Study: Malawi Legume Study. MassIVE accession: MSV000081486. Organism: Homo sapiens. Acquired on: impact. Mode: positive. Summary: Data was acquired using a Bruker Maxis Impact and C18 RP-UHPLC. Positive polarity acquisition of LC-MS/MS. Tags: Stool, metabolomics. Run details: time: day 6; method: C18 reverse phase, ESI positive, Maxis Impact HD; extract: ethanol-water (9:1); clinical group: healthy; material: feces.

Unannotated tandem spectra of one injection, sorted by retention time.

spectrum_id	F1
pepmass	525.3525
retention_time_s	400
| m/z | I |
| :--- | :--- |
| 155.0253 | 8 |
| 184.0721 | 34 |
| 340.2998 | 9 |
| 341.3092 | 61 |
| 342.3054 | 11 |
| 354.3067 | 15 |
| 421.2638 | 18 |
| 465.2292 | 9 |
| 508.3068 | 11 |
| 525.3553 | 100 |
$$$$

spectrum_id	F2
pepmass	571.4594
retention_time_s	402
| m/z | I |
| :--- | :--- |
| 133.0850 | 23 |
| 313.2750 | 32 |
| 345.2551 | 14 |
| 371.2230 | 100 |
| 372.2174 | 20 |
| 405.6575 | 12 |
| 555.2938 | 13 |
| 568.3848 | 13 |
| 569.3269 | 12 |
| 571.4626 | 37 |
$$$$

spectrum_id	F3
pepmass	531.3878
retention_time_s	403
| m/z | I |
| :--- | :--- |
| 134.0902 | 2 |
| 311.2735 | 2 |
| 342.2546 | 2 |
| 366.2578 | 2 |
| 473.2624 | 3 |
| 494.4963 | 3 |
| 528.4238 | 3 |
| 529.3433 | 3 |
| 529.4130 | 3 |
| 531.3883 | 100 |
$$$$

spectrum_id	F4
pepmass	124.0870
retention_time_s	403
| m/z | I |
| :--- | :--- |
| 107.0614 | 6 |
| 116.9708 | 5 |
| 124.0850 | 100 |
$$$$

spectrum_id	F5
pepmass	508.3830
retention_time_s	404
| m/z | I |
| :--- | :--- |
| 104.1100 | 34 |
| 124.9995 | 19 |
| 142.0246 | 40 |
| 177.1133 | 11 |
| 184.0714 | 100 |
| 369.3600 | 11 |
| 446.2735 | 10 |
| 492.3427 | 18 |
| 506.3635 | 39 |
| 508.3755 | 61 |
$$$$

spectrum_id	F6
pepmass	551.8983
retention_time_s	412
| m/z | I |
| :--- | :--- |
| 101.0870 | 68 |
| 104.0820 | 71 |
| 110.0617 | 100 |
| 142.0244 | 79 |
| 186.1263 | 97 |
| 240.9659 | 71 |
| 251.0591 | 89 |
| 302.7195 | 84 |
| 309.2055 | 76 |
| 512.1207 | 68 |
$$$$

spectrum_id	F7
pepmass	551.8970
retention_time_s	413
| m/z | I |
| :--- | :--- |
| 114.0776 | 69 |
| 114.0906 | 55 |
| 118.0920 | 69 |
| 185.0680 | 100 |
| 210.0147 | 51 |
| 234.9724 | 51 |
| 244.1603 | 82 |
| 367.3354 | 53 |
| 413.1866 | 63 |
| 457.2183 | 61 |
$$$$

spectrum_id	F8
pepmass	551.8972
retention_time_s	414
| m/z | I |
| :--- | :--- |
| 99.0826 | 47 |
| 104.1065 | 45 |
| 144.1021 | 59 |
| 155.0059 | 41 |
| 184.0103 | 51 |
| 184.0782 | 100 |
| 389.2332 | 48 |
| 462.2689 | 51 |
| 542.3472 | 52 |
| 549.3961 | 49 |
$$$$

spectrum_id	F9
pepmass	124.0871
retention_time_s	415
| m/z | I |
| :--- | :--- |
| 105.0312 | 5 |
| 124.0868 | 100 |
$$$$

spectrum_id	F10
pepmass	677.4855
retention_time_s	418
| m/z | I |
| :--- | :--- |
| 140.0648 | 8 |
| 172.9456 | 8 |
| 246.2409 | 8 |
| 353.2742 | 10 |
| 468.9721 | 8 |
| 536.5355 | 17 |
| 537.5040 | 9 |
| 537.5443 | 9 |
| 638.1548 | 8 |
| 677.4871 | 100 |
$$$$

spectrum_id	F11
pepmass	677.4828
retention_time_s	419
| m/z | I |
| :--- | :--- |
| 133.0841 | 5 |
| 198.9114 | 5 |
| 337.1079 | 6 |
| 488.2851 | 5 |
| 532.6630 | 6 |
| 537.5127 | 6 |
| 539.5184 | 6 |
| 617.2938 | 5 |
| 656.2165 | 5 |
| 677.4868 | 100 |
$$$$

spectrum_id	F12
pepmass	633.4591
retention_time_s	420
| m/z | I |
| :--- | :--- |
| 182.1027 | 6 |
| 245.0611 | 7 |
| 331.1931 | 7 |
| 374.2275 | 7 |
| 383.1807 | 7 |
| 452.8133 | 6 |
| 487.2998 | 9 |
| 576.3024 | 6 |
| 631.5186 | 6 |
| 633.4611 | 100 |
$$$$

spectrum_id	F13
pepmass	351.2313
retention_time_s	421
| m/z | I |
| :--- | :--- |
| 82.0709 | 5 |
| 91.0561 | 5 |
| 107.0588 | 7 |
| 157.0888 | 6 |
| 184.0691 | 5 |
| 223.0216 | 6 |
| 259.1013 | 5 |
| 264.2681 | 5 |
| 349.3201 | 4 |
| 351.2329 | 100 |
$$$$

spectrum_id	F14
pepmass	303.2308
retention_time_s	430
| m/z | I |
| :--- | :--- |
| 88.0408 | 6 |
| 121.1078 | 8 |
| 163.0199 | 8 |
| 184.0744 | 8 |
| 205.8200 | 6 |
| 208.9747 | 10 |
| 213.9035 | 8 |
| 221.1671 | 6 |
| 258.1122 | 8 |
| 303.2287 | 100 |
$$$$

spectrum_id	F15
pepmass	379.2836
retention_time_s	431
| m/z | I |
| :--- | :--- |
| 80.9519 | 5 |
| 196.9908 | 3 |
| 205.1119 | 3 |
| 227.0586 | 5 |
| 241.1345 | 6 |
| 346.1506 | 4 |
| 370.1318 | 5 |
| 377.2671 | 5 |
| 377.2978 | 7 |
| 379.2840 | 100 |
$$$$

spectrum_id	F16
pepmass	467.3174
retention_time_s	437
| m/z | I |
| :--- | :--- |
| 142.0277 | 12 |
| 155.0106 | 13 |
| 210.1225 | 7 |
| 294.3173 | 100 |
| 295.3211 | 34 |
| 312.3240 | 18 |
| 392.2966 | 8 |
| 423.3000 | 13 |
| 448.3275 | 21 |
| 450.3409 | 12 |
$$$$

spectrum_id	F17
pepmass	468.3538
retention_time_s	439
| m/z | I |
| :--- | :--- |
| 198.0545 | 9 |
| 294.3170 | 61 |
| 295.3224 | 14 |
| 312.3284 | 31 |
| 313.3297 | 8 |
| 392.2976 | 7 |
| 393.2859 | 7 |
| 448.3312 | 12 |
| 466.2193 | 8 |
| 466.3312 | 100 |
$$$$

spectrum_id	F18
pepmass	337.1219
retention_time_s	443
| m/z | I |
| :--- | :--- |
| 83.0213 | 66 |
| 109.0992 | 43 |
| 118.9177 | 50 |
| 134.8759 | 48 |
| 160.0908 | 91 |
| 168.8734 | 45 |
| 211.9797 | 43 |
| 294.1515 | 59 |
| 308.8960 | 100 |
| 335.3689 | 48 |
$$$$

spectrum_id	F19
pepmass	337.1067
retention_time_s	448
| m/z | I |
| :--- | :--- |
| 185.1491 | 2 |
| 255.2364 | 2 |
| 294.2241 | 3 |
| 313.2116 | 4 |
| 324.7560 | 4 |
| 326.9101 | 2 |
| 331.2162 | 5 |
| 333.2225 | 2 |
| 335.1554 | 6 |
| 337.1054 | 100 |
$$$$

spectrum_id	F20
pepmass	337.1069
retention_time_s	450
| m/z | I |
| :--- | :--- |
| 112.0395 | 5 |
| 125.0821 | 6 |
| 145.1020 | 7 |
| 218.9126 | 4 |
| 235.0500 | 8 |
| 275.2501 | 4 |
| 293.1477 | 10 |
| 331.2178 | 7 |
| 335.2253 | 6 |
| 337.1064 | 100 |
$$$$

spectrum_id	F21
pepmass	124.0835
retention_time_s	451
| m/z | I |
| :--- | :--- |
| 79.0581 | 4 |
| 80.0493 | 2 |
| 100.0872 | 3 |
| 124.0867 | 100 |
$$$$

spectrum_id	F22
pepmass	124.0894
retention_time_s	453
| m/z | I |
| :--- | :--- |
| 123.0906 | 16 |
| 124.0349 | 3 |
| 124.0494 | 5 |
| 124.0877 | 100 |
$$$$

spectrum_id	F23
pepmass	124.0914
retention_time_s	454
| m/z | I |
| :--- | :--- |
| 83.0595 | 4 |
| 102.9598 | 4 |
| 107.0484 | 4 |
| 124.0878 | 100 |
$$$$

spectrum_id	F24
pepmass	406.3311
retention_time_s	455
| m/z | I |
| :--- | :--- |
| 145.0511 | 5 |
| 164.9226 | 5 |
| 175.0530 | 5 |
| 184.0737 | 12 |
| 212.0160 | 8 |
| 251.0974 | 8 |
| 339.2158 | 7 |
| 360.3252 | 31 |
| 361.3338 | 6 |
| 406.3308 | 100 |
$$$$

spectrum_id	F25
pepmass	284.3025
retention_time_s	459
| m/z | I |
| :--- | :--- |
| 97.0448 | 80 |
| 102.0881 | 100 |
| 122.0956 | 82 |
| 125.1350 | 75 |
| 149.1308 | 52 |
| 158.1562 | 61 |
| 168.0388 | 61 |
| 247.2392 | 68 |
| 279.9004 | 66 |
| 282.2758 | 55 |
$$$$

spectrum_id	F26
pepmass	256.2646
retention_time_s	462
| m/z | I |
| :--- | :--- |
| 81.0710 | 5 |
| 84.0799 | 12 |
| 90.9760 | 6 |
| 97.0977 | 5 |
| 119.0837 | 6 |
| 170.8513 | 4 |
| 174.0589 | 5 |
| 209.1148 | 4 |
| 238.2501 | 5 |
| 256.2663 | 100 |
$$$$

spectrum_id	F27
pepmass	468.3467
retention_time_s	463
| m/z | I |
| :--- | :--- |
| 83.0817 | 9 |
| 294.3173 | 60 |
| 295.3159 | 23 |
| 312.3331 | 26 |
| 313.3241 | 9 |
| 351.0003 | 9 |
| 407.3030 | 12 |
| 424.3128 | 10 |
| 466.3274 | 100 |
| 468.3437 | 64 |
$$$$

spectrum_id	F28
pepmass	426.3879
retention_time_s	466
| m/z | I |
| :--- | :--- |
| 90.9775 | 9 |
| 138.1246 | 9 |
| 184.1333 | 24 |
| 231.1325 | 8 |
| 242.2864 | 20 |
| 385.2276 | 10 |
| 406.2426 | 7 |
| 408.3834 | 100 |
| 409.3826 | 55 |
| 426.3872 | 69 |
$$$$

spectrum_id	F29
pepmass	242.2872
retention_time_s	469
| m/z | I |
| :--- | :--- |
| 85.1034 | 8 |
| 90.9773 | 7 |
| 118.0673 | 7 |
| 125.1274 | 9 |
| 135.0746 | 10 |
| 158.0713 | 5 |
| 222.0342 | 6 |
| 242.2845 | 100 |
$$$$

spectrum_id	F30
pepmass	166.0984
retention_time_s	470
| m/z | I |
| :--- | :--- |
| 80.9461 | 5 |
| 84.0447 | 8 |
| 120.0845 | 5 |
| 124.0855 | 52 |
| 125.0730 | 9 |
| 125.0894 | 5 |
| 137.1066 | 6 |
| 138.0712 | 7 |
| 148.0903 | 9 |
| 166.0968 | 100 |
$$$$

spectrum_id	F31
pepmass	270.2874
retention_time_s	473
| m/z | I |
| :--- | :--- |
| 83.0841 | 84 |
| 85.1028 | 86 |
| 95.0589 | 78 |
| 124.0876 | 62 |
| 132.9881 | 86 |
| 153.0944 | 100 |
| 184.8880 | 59 |
| 219.1738 | 59 |
| 230.1352 | 54 |
| 263.9254 | 89 |
$$$$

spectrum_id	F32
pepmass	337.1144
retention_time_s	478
| m/z | I |
| :--- | :--- |
| 109.1029 | 58 |
| 151.0931 | 76 |
| 212.9793 | 88 |
| 217.0799 | 76 |
| 274.8718 | 58 |
| 279.1151 | 64 |
| 302.8047 | 88 |
| 335.2161 | 88 |
| 335.2617 | 100 |
| 335.3215 | 85 |
$$$$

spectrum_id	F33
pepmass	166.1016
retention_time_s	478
| m/z | I |
| :--- | :--- |
| 115.9625 | 7 |
| 120.0566 | 8 |
| 120.0792 | 6 |
| 121.0135 | 5 |
| 124.0871 | 100 |
| 125.0837 | 8 |
| 126.0769 | 6 |
$$$$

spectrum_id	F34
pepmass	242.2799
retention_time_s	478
| m/z | I |
| :--- | :--- |
| 145.9700 | 75 |
| 184.8806 | 100 |
| 198.0983 | 93 |
| 200.1209 | 79 |
| 214.9172 | 89 |
$$$$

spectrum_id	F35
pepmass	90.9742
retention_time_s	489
| m/z | I |
| :--- | :--- |
| 87.9853 | 65 |
| 89.0053 | 100 |
$$$$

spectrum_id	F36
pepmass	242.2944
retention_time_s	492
| m/z | I |
| :--- | :--- |
| 83.0706 | 42 |
| 85.1051 | 38 |
| 90.9773 | 56 |
| 125.1019 | 100 |
| 186.0786 | 51 |
| 207.1280 | 56 |
$$$$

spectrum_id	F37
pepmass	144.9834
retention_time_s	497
| m/z | I |
| :--- | :--- |
| 115.9619 | 5 |
| 121.9642 | 100 |
| 128.9623 | 5 |
| 131.9649 | 12 |
| 144.9808 | 34 |
$$$$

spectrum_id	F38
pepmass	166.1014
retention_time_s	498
| m/z | I |
| :--- | :--- |
| 84.0421 | 5 |
| 107.0474 | 6 |
| 123.0891 | 6 |
| 124.0859 | 100 |
| 125.0811 | 13 |
| 137.0855 | 5 |
| 142.9622 | 9 |
| 148.0611 | 6 |
| 148.0872 | 5 |
| 166.0988 | 95 |
$$$$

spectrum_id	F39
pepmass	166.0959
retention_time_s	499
| m/z | I |
| :--- | :--- |
| 82.0256 | 5 |
| 107.0591 | 4 |
| 123.0904 | 6 |
| 124.0864 | 88 |
| 125.0804 | 14 |
| 125.9618 | 4 |
| 126.0650 | 5 |
| 139.0660 | 5 |
| 150.0581 | 8 |
| 166.0990 | 100 |
$$$$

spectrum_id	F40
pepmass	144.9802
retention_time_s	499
| m/z | I |
| :--- | :--- |
| 86.0418 | 5 |
| 104.0462 | 13 |
| 116.9720 | 3 |
| 118.9674 | 3 |
| 121.9655 | 100 |
| 123.9691 | 4 |
| 131.9606 | 9 |
| 144.9807 | 17 |
$$$$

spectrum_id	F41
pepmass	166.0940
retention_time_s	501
| m/z | I |
| :--- | :--- |
| 80.9462 | 9 |
| 82.0271 | 8 |
| 120.0787 | 9 |
| 123.0935 | 8 |
| 124.0849 | 66 |
| 125.0495 | 7 |
| 125.0808 | 7 |
| 126.0721 | 6 |
| 148.0920 | 9 |
| 166.0966 | 100 |
$$$$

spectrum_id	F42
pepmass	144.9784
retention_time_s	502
| m/z | I |
| :--- | :--- |
| 86.0602 | 4 |
| 104.0448 | 6 |
| 121.9661 | 100 |
| 123.9728 | 3 |
| 131.9640 | 13 |
| 133.9591 | 3 |
| 144.9809 | 18 |
$$$$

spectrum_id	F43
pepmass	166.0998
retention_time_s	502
| m/z | I |
| :--- | :--- |
| 80.9461 | 6 |
| 120.0802 | 7 |
| 124.0863 | 66 |
| 125.0355 | 4 |
| 125.0749 | 10 |
| 125.0887 | 11 |
| 127.0513 | 5 |
| 138.1015 | 4 |
| 150.0644 | 6 |
| 166.0970 | 100 |
$$$$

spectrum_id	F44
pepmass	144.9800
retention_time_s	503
| m/z | I |
| :--- | :--- |
| 85.0371 | 3 |
| 104.0449 | 10 |
| 118.0666 | 4 |
| 121.9664 | 100 |
| 122.9645 | 4 |
| 144.9800 | 22 |
$$$$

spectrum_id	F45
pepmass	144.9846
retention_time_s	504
| m/z | I |
| :--- | :--- |
| 85.0410 | 7 |
| 99.0794 | 6 |
| 103.0490 | 8 |
| 104.0450 | 14 |
| 117.9818 | 9 |
| 121.9438 | 9 |
| 121.9667 | 100 |
| 123.9636 | 14 |
| 131.9606 | 10 |
| 144.9828 | 41 |
$$$$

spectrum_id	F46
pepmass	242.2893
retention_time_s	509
| m/z | I |
| :--- | :--- |
| 85.1003 | 27 |
| 109.0329 | 55 |
| 184.8831 | 100 |
| 185.0876 | 33 |
| 210.8842 | 52 |
$$$$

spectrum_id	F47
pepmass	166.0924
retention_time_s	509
| m/z | I |
| :--- | :--- |
| 98.0731 | 8 |
| 120.0781 | 9 |
| 123.0929 | 7 |
| 124.0630 | 7 |
| 124.0852 | 100 |
| 125.0761 | 16 |
| 125.1055 | 5 |
| 126.0657 | 6 |
| 150.0671 | 12 |
$$$$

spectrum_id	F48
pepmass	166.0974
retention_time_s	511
| m/z | I |
| :--- | :--- |
| 80.0494 | 4 |
| 107.0539 | 5 |
| 120.9628 | 4 |
| 124.0855 | 54 |
| 125.0746 | 5 |
| 126.0916 | 4 |
| 126.1659 | 4 |
| 138.0646 | 4 |
| 148.0862 | 5 |
| 166.0980 | 100 |
$$$$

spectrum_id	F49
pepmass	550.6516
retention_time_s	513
| m/z | I |
| :--- | :--- |
| 177.0177 | 16 |
| 181.1000 | 18 |
| 184.8874 | 23 |
| 273.1793 | 17 |
| 298.3466 | 100 |
| 299.3576 | 22 |
| 389.2615 | 17 |
| 411.1114 | 16 |
| 547.3055 | 17 |
| 547.4603 | 17 |
$$$$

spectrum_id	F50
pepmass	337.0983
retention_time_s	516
| m/z | I |
| :--- | :--- |
| 132.9867 | 6 |
| 137.1333 | 5 |
| 143.0872 | 10 |
| 152.0028 | 6 |
| 158.0706 | 6 |
| 206.0532 | 9 |
| 222.9064 | 5 |
| 265.1700 | 7 |
| 296.1641 | 5 |
| 337.1030 | 100 |
$$$$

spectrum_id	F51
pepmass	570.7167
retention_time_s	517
| m/z | I |
| :--- | :--- |
| 117.0918 | 21 |
| 175.9525 | 10 |
| 184.8912 | 8 |
| 272.7504 | 10 |
| 282.2805 | 9 |
| 410.7566 | 8 |
| 456.8333 | 9 |
| 567.5922 | 9 |
| 568.5906 | 9 |
| 570.7209 | 100 |
$$$$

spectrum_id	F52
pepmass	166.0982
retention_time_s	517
| m/z | I |
| :--- | :--- |
| 81.0706 | 4 |
| 84.0430 | 10 |
| 107.0606 | 7 |
| 117.9591 | 8 |
| 124.0855 | 100 |
| 125.0687 | 9 |
| 125.0904 | 17 |
| 126.1073 | 5 |
| 151.0127 | 6 |
| 166.0967 | 80 |
$$$$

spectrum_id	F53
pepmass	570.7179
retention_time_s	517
| m/z | I |
| :--- | :--- |
| 175.1314 | 5 |
| 183.9740 | 5 |
| 184.8819 | 6 |
| 233.1004 | 5 |
| 233.9740 | 5 |
| 300.2946 | 8 |
| 320.8629 | 6 |
| 380.2508 | 5 |
| 568.5664 | 21 |
| 570.7224 | 100 |
$$$$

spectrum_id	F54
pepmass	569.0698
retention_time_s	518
| m/z | I |
| :--- | :--- |
| 169.0304 | 46 |
| 175.1372 | 57 |
| 186.1250 | 74 |
| 190.9056 | 41 |
| 282.2785 | 100 |
| 285.2388 | 43 |
| 301.2910 | 63 |
| 340.8288 | 41 |
| 357.8284 | 44 |
| 452.8470 | 50 |
$$$$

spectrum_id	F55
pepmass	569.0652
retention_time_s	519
| m/z | I |
| :--- | :--- |
| 81.0325 | 51 |
| 99.0813 | 49 |
| 179.0931 | 54 |
| 184.8843 | 58 |
| 194.1474 | 59 |
| 247.8317 | 54 |
| 253.8761 | 55 |
| 282.2856 | 83 |
| 301.2927 | 100 |
| 310.3104 | 55 |
$$$$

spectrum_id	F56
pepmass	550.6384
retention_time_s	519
| m/z | I |
| :--- | :--- |
| 184.8886 | 24 |
| 211.1785 | 24 |
| 247.1686 | 19 |
| 282.7966 | 19 |
| 298.3457 | 100 |
| 299.3535 | 29 |
| 321.2407 | 32 |
| 352.8061 | 20 |
| 547.3784 | 22 |
| 548.4925 | 38 |
$$$$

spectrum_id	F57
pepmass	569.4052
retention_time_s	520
| m/z | I |
| :--- | :--- |
| 117.0942 | 43 |
| 139.0700 | 46 |
| 140.0631 | 58 |
| 184.8871 | 54 |
| 186.1239 | 100 |
| 282.2815 | 51 |
| 311.3096 | 69 |
| 326.2193 | 50 |
| 371.2442 | 50 |
| 547.6725 | 58 |
$$$$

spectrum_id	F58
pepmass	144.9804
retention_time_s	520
| m/z | I |
| :--- | :--- |
| 85.0388 | 3 |
| 103.0501 | 3 |
| 121.9652 | 100 |
| 122.9662 | 2 |
| 123.9340 | 2 |
| 123.9610 | 4 |
| 131.9609 | 14 |
| 144.9816 | 20 |
$$$$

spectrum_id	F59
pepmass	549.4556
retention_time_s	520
| m/z | I |
| :--- | :--- |
| 117.0903 | 16 |
| 190.8956 | 18 |
| 242.8437 | 15 |
| 243.9409 | 16 |
| 285.8194 | 17 |
| 298.3474 | 19 |
| 345.2345 | 15 |
| 376.4091 | 16 |
| 546.4874 | 18 |
| 549.4480 | 100 |
$$$$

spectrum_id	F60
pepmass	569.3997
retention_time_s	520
| m/z | I |
| :--- | :--- |
| 139.0759 | 31 |
| 186.1259 | 100 |
| 225.2269 | 29 |
| 282.2788 | 58 |
| 283.2753 | 34 |
| 300.2853 | 38 |
| 315.2180 | 28 |
| 352.8174 | 35 |
| 566.3714 | 43 |
| 566.5667 | 29 |
$$$$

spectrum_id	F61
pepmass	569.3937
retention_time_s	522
| m/z | I |
| :--- | :--- |
| 81.0260 | 79 |
| 282.2826 | 100 |
| 284.8100 | 74 |
| 291.2356 | 68 |
| 300.2940 | 67 |
| 311.3108 | 65 |
| 312.3164 | 82 |
| 336.9247 | 71 |
| 352.8001 | 56 |
| 566.5826 | 73 |
$$$$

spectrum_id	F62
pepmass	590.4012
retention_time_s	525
| m/z | I |
| :--- | :--- |
| 252.8781 | 16 |
| 264.2609 | 8 |
| 310.3115 | 8 |
| 352.8055 | 8 |
| 587.4554 | 9 |
| 587.5475 | 100 |
| 588.2772 | 7 |
| 588.5515 | 46 |
| 588.8996 | 7 |
| 590.3978 | 66 |
$$$$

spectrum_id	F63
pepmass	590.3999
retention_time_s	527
| m/z | I |
| :--- | :--- |
| 81.0278 | 5 |
| 117.0881 | 5 |
| 175.1346 | 9 |
| 184.8922 | 11 |
| 284.8120 | 5 |
| 388.8499 | 6 |
| 587.5056 | 7 |
| 587.5488 | 79 |
| 588.5577 | 40 |
| 590.4044 | 100 |
$$$$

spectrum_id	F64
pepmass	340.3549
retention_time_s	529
| m/z | I |
| :--- | :--- |
| 80.9445 | 9 |
| 135.0043 | 9 |
| 190.9001 | 11 |
| 242.8440 | 9 |
| 256.1455 | 9 |
| 305.2781 | 9 |
| 338.0777 | 9 |
| 338.1109 | 20 |
| 338.3449 | 12 |
| 340.3580 | 100 |
$$$$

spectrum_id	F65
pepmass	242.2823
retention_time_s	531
| m/z | I |
| :--- | :--- |
| 85.0993 | 14 |
| 98.9627 | 7 |
| 100.8569 | 6 |
| 134.9902 | 8 |
| 154.1058 | 8 |
| 160.0888 | 6 |
| 175.0970 | 7 |
| 184.8899 | 13 |
| 224.0651 | 8 |
| 242.2819 | 100 |
$$$$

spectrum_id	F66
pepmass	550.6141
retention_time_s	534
| m/z | I |
| :--- | :--- |
| 80.9499 | 9 |
| 82.9427 | 11 |
| 184.8878 | 18 |
| 216.9254 | 11 |
| 296.3348 | 14 |
| 298.3462 | 100 |
| 310.3012 | 9 |
| 310.8616 | 9 |
| 354.0396 | 11 |
| 515.1817 | 12 |
$$$$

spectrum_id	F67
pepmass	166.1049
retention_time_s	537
| m/z | I |
| :--- | :--- |
| 85.0384 | 5 |
| 107.0575 | 5 |
| 120.0833 | 12 |
| 124.0869 | 100 |
| 125.0730 | 12 |
| 126.0985 | 7 |
| 127.9868 | 4 |
| 148.0827 | 9 |
$$$$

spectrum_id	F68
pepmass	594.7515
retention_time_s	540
| m/z | I |
| :--- | :--- |
| 90.9754 | 20 |
| 117.0894 | 39 |
| 175.1341 | 16 |
| 184.8874 | 16 |
| 186.1210 | 31 |
| 190.9044 | 19 |
| 236.2327 | 24 |
| 264.2653 | 65 |
| 313.2706 | 32 |
| 576.5709 | 100 |
$$$$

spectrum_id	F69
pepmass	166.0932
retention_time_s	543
| m/z | I |
| :--- | :--- |
| 83.0564 | 7 |
| 84.0468 | 15 |
| 107.0613 | 4 |
| 123.0880 | 5 |
| 124.0620 | 4 |
| 124.0863 | 95 |
| 125.0731 | 4 |
| 125.0901 | 21 |
| 126.0469 | 5 |
| 166.0972 | 100 |
$$$$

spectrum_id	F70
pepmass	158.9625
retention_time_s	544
| m/z | I |
| :--- | :--- |
| 90.9762 | 100 |
| 119.0575 | 7 |
| 133.0772 | 7 |
| 142.0313 | 6 |
$$$$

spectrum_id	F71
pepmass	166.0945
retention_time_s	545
| m/z | I |
| :--- | :--- |
| 82.0247 | 5 |
| 84.0459 | 9 |
| 97.0625 | 4 |
| 107.0616 | 9 |
| 120.0831 | 4 |
| 123.0887 | 3 |
| 124.0873 | 74 |
| 125.0878 | 14 |
| 148.0837 | 8 |
| 166.0976 | 100 |
$$$$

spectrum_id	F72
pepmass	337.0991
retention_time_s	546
| m/z | I |
| :--- | :--- |
| 169.0331 | 100 |
| 184.8848 | 33 |
| 191.1777 | 63 |
| 200.9528 | 79 |
| 226.1575 | 37 |
| 252.8708 | 39 |
| 254.1387 | 54 |
| 279.1512 | 46 |
| 303.2858 | 32 |
| 335.2190 | 35 |
$$$$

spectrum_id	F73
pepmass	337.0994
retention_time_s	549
| m/z | I |
| :--- | :--- |
| 98.9190 | 45 |
| 169.0329 | 100 |
| 175.0327 | 28 |
| 177.1658 | 26 |
| 184.1649 | 30 |
| 190.9030 | 27 |
| 226.9347 | 30 |
| 266.9765 | 27 |
| 305.1703 | 26 |
| 319.2994 | 29 |
$$$$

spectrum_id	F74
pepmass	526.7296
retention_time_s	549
| m/z | I |
| :--- | :--- |
| 90.9758 | 10 |
| 158.9620 | 20 |
| 184.8865 | 18 |
| 190.9032 | 100 |
| 208.9131 | 13 |
| 209.9176 | 17 |
| 226.9497 | 34 |
| 343.2159 | 9 |
| 388.8498 | 17 |
| 523.5936 | 16 |
$$$$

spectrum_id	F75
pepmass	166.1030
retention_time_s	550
| m/z | I |
| :--- | :--- |
| 107.0636 | 3 |
| 120.0874 | 3 |
| 123.0556 | 2 |
| 124.0865 | 100 |
| 125.0834 | 14 |
| 126.0772 | 2 |
| 148.0853 | 11 |
| 149.0776 | 4 |
| 150.0667 | 3 |
$$$$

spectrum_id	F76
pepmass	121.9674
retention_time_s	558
| m/z | I |
| :--- | :--- |
| 83.0634 | 16 |
| 121.9654 | 100 |
$$$$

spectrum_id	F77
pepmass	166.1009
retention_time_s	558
| m/z | I |
| :--- | :--- |
| 84.0434 | 4 |
| 107.0475 | 4 |
| 121.0732 | 4 |
| 124.0872 | 64 |
| 125.0685 | 10 |
| 125.0866 | 11 |
| 139.0823 | 7 |
| 141.1034 | 4 |
| 148.0865 | 8 |
| 166.0969 | 100 |
$$$$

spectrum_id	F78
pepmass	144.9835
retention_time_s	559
| m/z | I |
| :--- | :--- |
| 121.9656 | 100 |
| 123.9598 | 4 |
| 131.9634 | 10 |
| 144.9812 | 26 |
$$$$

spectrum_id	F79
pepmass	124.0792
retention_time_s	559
| m/z | I |
| :--- | :--- |
| 83.0591 | 100 |
| 84.0454 | 98 |
| 98.0785 | 29 |
| 107.0585 | 34 |
| 121.9667 | 28 |
$$$$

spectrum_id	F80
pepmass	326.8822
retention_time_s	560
| m/z | I |
| :--- | :--- |
| 90.9762 | 100 |
| 91.9795 | 5 |
| 136.0469 | 4 |
| 158.9626 | 77 |
| 162.9980 | 4 |
| 176.9741 | 4 |
| 190.9000 | 11 |
| 207.1136 | 5 |
| 279.9039 | 6 |
| 325.1578 | 7 |
$$$$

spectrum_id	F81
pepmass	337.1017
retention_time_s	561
| m/z | I |
| :--- | :--- |
| 128.9521 | 4 |
| 142.1213 | 7 |
| 146.1143 | 5 |
| 155.0597 | 6 |
| 165.0716 | 5 |
| 169.0305 | 11 |
| 251.1198 | 6 |
| 292.0367 | 4 |
| 294.1194 | 4 |
| 337.1039 | 100 |
$$$$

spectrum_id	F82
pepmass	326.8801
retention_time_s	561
| m/z | I |
| :--- | :--- |
| 80.9480 | 3 |
| 90.9766 | 100 |
| 122.0313 | 4 |
| 158.9616 | 36 |
| 190.9038 | 13 |
| 208.9077 | 4 |
| 238.8810 | 4 |
| 261.0855 | 4 |
| 263.8940 | 7 |
| 283.1535 | 4 |
$$$$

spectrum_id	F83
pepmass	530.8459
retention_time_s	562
| m/z | I |
| :--- | :--- |
| 90.9763 | 35 |
| 148.0126 | 8 |
| 158.9622 | 24 |
| 190.9003 | 16 |
| 191.9034 | 7 |
| 216.9424 | 8 |
| 226.9518 | 100 |
| 367.2306 | 8 |
| 528.3994 | 8 |
| 530.8455 | 13 |
$$$$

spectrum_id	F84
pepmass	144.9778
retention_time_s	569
| m/z | I |
| :--- | :--- |
| 121.9654 | 100 |
| 122.9665 | 2 |
| 123.9646 | 7 |
| 131.9625 | 14 |
| 144.9816 | 21 |
$$$$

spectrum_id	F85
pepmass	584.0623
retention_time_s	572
| m/z | I |
| :--- | :--- |
| 80.9456 | 42 |
| 158.1297 | 30 |
| 190.9076 | 34 |
| 190.9652 | 29 |
| 242.1630 | 34 |
| 567.6302 | 35 |
| 570.0688 | 31 |
| 581.2727 | 46 |
| 582.3791 | 100 |
| 582.5609 | 36 |
$$$$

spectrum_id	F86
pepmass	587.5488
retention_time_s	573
| m/z | I |
| :--- | :--- |
| 184.8901 | 26 |
| 216.9221 | 29 |
| 226.9497 | 22 |
| 229.7599 | 10 |
| 242.2958 | 11 |
| 285.8151 | 13 |
| 496.8846 | 15 |
| 583.9089 | 15 |
| 584.3969 | 10 |
| 587.5516 | 100 |
$$$$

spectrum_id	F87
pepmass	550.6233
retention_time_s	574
| m/z | I |
| :--- | :--- |
| 87.0442 | 3 |
| 90.9752 | 2 |
| 158.9594 | 2 |
| 295.9063 | 2 |
| 296.3351 | 3 |
| 298.3458 | 14 |
| 299.3481 | 2 |
| 316.9928 | 2 |
| 547.3922 | 2 |
| 550.6297 | 100 |
$$$$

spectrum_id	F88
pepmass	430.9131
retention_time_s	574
| m/z | I |
| :--- | :--- |
| 90.9739 | 17 |
| 158.9629 | 20 |
| 170.0252 | 7 |
| 226.9517 | 100 |
| 294.9452 | 7 |
| 362.9186 | 8 |
| 384.2531 | 9 |
| 428.3114 | 8 |
| 429.2802 | 27 |
| 429.3156 | 16 |
$$$$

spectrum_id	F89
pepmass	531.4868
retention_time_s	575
| m/z | I |
| :--- | :--- |
| 90.9783 | 13 |
| 158.9626 | 13 |
| 184.8903 | 7 |
| 226.9244 | 8 |
| 226.9512 | 50 |
| 357.1501 | 3 |
| 450.8584 | 3 |
| 494.3929 | 3 |
| 527.3489 | 3 |
| 531.4868 | 100 |
$$$$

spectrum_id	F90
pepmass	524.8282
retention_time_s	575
| m/z | I |
| :--- | :--- |
| 190.9032 | 52 |
| 208.9148 | 8 |
| 216.9254 | 7 |
| 226.9493 | 11 |
| 297.2799 | 10 |
| 320.8528 | 8 |
| 320.9797 | 7 |
| 382.3525 | 7 |
| 391.1085 | 7 |
| 522.6027 | 100 |
$$$$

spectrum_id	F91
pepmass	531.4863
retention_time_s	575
| m/z | I |
| :--- | :--- |
| 87.9756 | 2 |
| 90.9770 | 6 |
| 158.9632 | 9 |
| 216.9233 | 2 |
| 226.9533 | 26 |
| 227.9574 | 3 |
| 529.2222 | 2 |
| 529.3805 | 2 |
| 529.5366 | 2 |
| 531.4861 | 100 |
$$$$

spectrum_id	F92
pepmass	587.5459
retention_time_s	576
| m/z | I |
| :--- | :--- |
| 80.9463 | 7 |
| 90.9772 | 10 |
| 312.0493 | 6 |
| 331.2570 | 6 |
| 422.9762 | 6 |
| 496.8831 | 5 |
| 516.9267 | 6 |
| 585.2852 | 6 |
| 585.5137 | 6 |
| 587.5528 | 100 |
$$$$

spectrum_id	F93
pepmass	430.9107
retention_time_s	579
| m/z | I |
| :--- | :--- |
| 90.9761 | 43 |
| 96.9276 | 9 |
| 158.9628 | 23 |
| 184.8875 | 9 |
| 226.9497 | 100 |
| 227.9570 | 11 |
| 320.3272 | 8 |
| 362.9196 | 11 |
| 429.2173 | 10 |
| 429.2795 | 20 |
$$$$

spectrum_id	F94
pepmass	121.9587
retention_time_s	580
| m/z | I |
| :--- | :--- |
| 121.9646 | 100 |
| 122.0584 | 12 |
| 122.0955 | 62 |
$$$$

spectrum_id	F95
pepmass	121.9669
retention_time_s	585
| m/z | I |
| :--- | :--- |
| 80.9358 | 6 |
| 105.0585 | 5 |
| 106.0296 | 8 |
| 121.9648 | 100 |
$$$$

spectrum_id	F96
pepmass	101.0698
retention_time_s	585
| m/z | I |
| :--- | :--- |
| 83.0852 | 10 |
| 101.0701 | 100 |
$$$$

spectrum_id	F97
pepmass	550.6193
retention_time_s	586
| m/z | I |
| :--- | :--- |
| 209.9680 | 13 |
| 284.2953 | 11 |
| 296.3314 | 20 |
| 298.2996 | 11 |
| 298.3464 | 100 |
| 299.3494 | 27 |
| 322.9659 | 10 |
| 335.1484 | 11 |
| 419.9848 | 13 |
| 547.3170 | 13 |
$$$$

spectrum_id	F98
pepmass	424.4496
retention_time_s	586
| m/z | I |
| :--- | :--- |
| 90.9773 | 41 |
| 124.0860 | 10 |
| 146.9734 | 12 |
| 172.1711 | 10 |
| 190.9060 | 11 |
| 226.9521 | 12 |
| 295.1569 | 11 |
| 299.3540 | 10 |
| 422.2426 | 11 |
| 424.4522 | 100 |
$$$$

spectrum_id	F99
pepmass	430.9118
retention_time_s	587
| m/z | I |
| :--- | :--- |
| 90.9767 | 30 |
| 92.9813 | 5 |
| 96.9248 | 5 |
| 158.9634 | 29 |
| 226.9514 | 100 |
| 294.9398 | 7 |
| 336.3224 | 5 |
| 348.0873 | 5 |
| 362.9185 | 6 |
| 429.2882 | 19 |
$$$$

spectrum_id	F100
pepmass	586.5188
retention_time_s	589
| m/z | I |
| :--- | :--- |
| 226.9508 | 100 |
| 305.2481 | 30 |
| 315.9708 | 29 |
| 364.9590 | 27 |
| 379.0609 | 26 |
| 452.8254 | 31 |
| 583.3900 | 79 |
| 583.8688 | 44 |
| 583.9086 | 27 |
| 584.3846 | 32 |
$$$$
